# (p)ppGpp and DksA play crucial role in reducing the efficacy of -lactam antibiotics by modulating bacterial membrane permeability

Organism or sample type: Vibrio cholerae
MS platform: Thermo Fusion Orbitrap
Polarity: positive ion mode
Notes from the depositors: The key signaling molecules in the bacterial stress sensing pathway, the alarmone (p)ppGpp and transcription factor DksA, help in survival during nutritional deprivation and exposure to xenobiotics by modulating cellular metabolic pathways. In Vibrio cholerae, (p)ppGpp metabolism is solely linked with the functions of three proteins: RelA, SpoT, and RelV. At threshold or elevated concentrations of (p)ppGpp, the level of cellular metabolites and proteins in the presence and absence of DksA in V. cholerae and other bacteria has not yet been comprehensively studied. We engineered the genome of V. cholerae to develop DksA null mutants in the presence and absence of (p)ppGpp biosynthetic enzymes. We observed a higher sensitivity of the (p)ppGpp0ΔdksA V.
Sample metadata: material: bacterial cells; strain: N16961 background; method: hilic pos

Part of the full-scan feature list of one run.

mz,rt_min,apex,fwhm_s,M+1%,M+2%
692.3768,19.99,7.2e3,14,-,-
274.2741,20.02,2.2e4,16,-,-
400.6705,20.02,1.9e4,92,-,-
537.3948,20.02,1.1e4,23,-,-
484.6529,20.02,7.1e3,59,-,-
600.5199,20.05,9.7e3,27,-,-
560.4709,20.05,7.0e3,20,-,-
434.6417,20.05,5.7e3,34,-,-
555.3650,20.08,1.5e4,21,48,-
611.1848,20.08,8.9e3,57,-,-
364.7331,20.08,8.7e3,71,-,-
366.7251,20.08,7.9e3,83,-,-
98.0602,20.08,6.4e3,66,-,-
382.7048,20.08,6.1e3,48,-,-
324.7405,20.10,2.4e4,78,-,-
684.2030,20.10,2.3e4,39,63,44
426.6943,20.10,8.5e3,96,-,-
388.7201,20.10,7.4e3,52,-,-
450.7206,20.10,6.8e3,62,-,-
584.6093,20.10,6.4e3,27,-,-
178.8734,20.13,5.2e4,316,-,-
202.1801,20.13,3.4e4,55,13,-
244.7920,20.13,2.8e4,169,-,-
316.7274,20.13,2.4e4,117,-,-
382.6989,20.13,1.4e4,108,-,-
308.7720,20.13,8.6e3,82,-,-
394.6549,20.13,6.2e3,34,-,-
376.7880,20.13,6.0e3,27,-,-
111.0918,20.16,1.8e4,51,-,-
398.6731,20.16,1.4e4,91,-,-
628.5513,20.16,1.0e4,28,-,-
292.7980,20.16,8.4e3,59,-,-
380.7070,20.16,7.5e3,73,-,-
572.6771,20.16,6.0e3,44,-,-
300.7534,20.19,2.1e4,133,-,-
163.1230,20.19,1.8e4,20,-,-
474.6030,20.19,1.0e4,67,-,-
424.6967,20.19,8.2e3,75,-,-
360.7092,20.19,8.0e3,96,-,-
499.5957,20.19,7.4e3,12,-,-
534.5590,20.19,7.2e3,67,-,-
436.6473,20.19,6.1e3,23,-,-
612.1821,20.19,6.0e3,27,-,-
242.7948,20.22,3.8e4,183,-,-
758.2217,20.22,2.4e4,37,69,64
168.8622,20.22,1.9e4,82,-,-
170.8592,20.22,7.1e3,25,-,-
412.3211,20.22,6.8e3,7,-,-
362.7146,20.22,6.1e3,66,-,-
221.1107,20.25,2.7e4,16,-,-
226.8208,20.25,2.3e4,137,-,-
96.9279,20.25,1.6e4,245,-,-
304.2999,20.25,1.1e4,39,-,-
656.5825,20.25,1.1e4,46,-,-
562.6273,20.25,9.9e3,71,-,-
450.6163,20.25,9.1e3,101,-,-
374.7439,20.25,5.7e3,39,-,-
520.6296,20.25,5.6e3,28,-,-
318.7248,20.28,2.8e4,110,-,-
302.7507,20.28,2.4e4,103,-,-
558.5853,20.28,6.7e3,60,-,-
244.2636,20.28,6.5e3,9,-,-
274.8265,20.28,6.1e3,34,-,-
376.6838,20.31,1.6e4,105,-,-
320.7222,20.31,1.4e4,103,-,-
374.6860,20.31,1.2e4,91,-,-
386.6939,20.31,1.0e4,66,-,-
368.7225,20.31,9.3e3,98,-,-
113.0711,20.31,5.8e3,44,-,-
326.7379,20.34,1.8e4,158,-,-
144.1384,20.34,1.7e4,55,-,-
833.2411,20.34,8.6e3,39,74,-
284.7795,20.34,7.9e3,85,-,-
408.7229,20.34,7.6e3,80,-,-
456.6316,20.34,6.1e3,20,-,-
698.2553,20.34,6.0e3,12,-,-
334.7903,20.34,5.9e3,43,-,-
402.6679,20.37,1.1e4,87,-,-
246.7897,20.37,9.1e3,91,-,-
219.1744,20.37,6.4e3,20,-,-
258.2792,20.40,2.4e4,14,-,-
366.7306,20.40,7.9e3,71,-,-
361.9814,20.40,6.1e3,23,-,-
448.6187,20.40,5.9e3,25,-,-
84.0809,20.43,9.1e3,144,-,-
510.5800,20.43,8.2e3,82,-,-
532.5617,20.43,7.1e3,96,-,-
600.4721,20.43,6.8e3,16,-,-
304.7481,20.46,1.3e4,76,-,-
442.6550,20.46,6.1e3,23,-,-
536.6036,20.46,5.9e3,50,-,-
684.6139,20.49,6.9e3,39,-,-
249.1962,20.49,6.4e3,14,-,-
832.2407,20.52,1.1e4,44,-,-
458.6289,20.52,1.1e4,101,-,-
460.6264,20.52,7.9e3,83,-,-
268.2384,20.55,1.6e4,12,-,-
710.3482,20.55,6.1e3,21,-,-
136.1121,20.55,5.6e3,37,-,-
334.1121,20.58,2.0e4,12,-,-
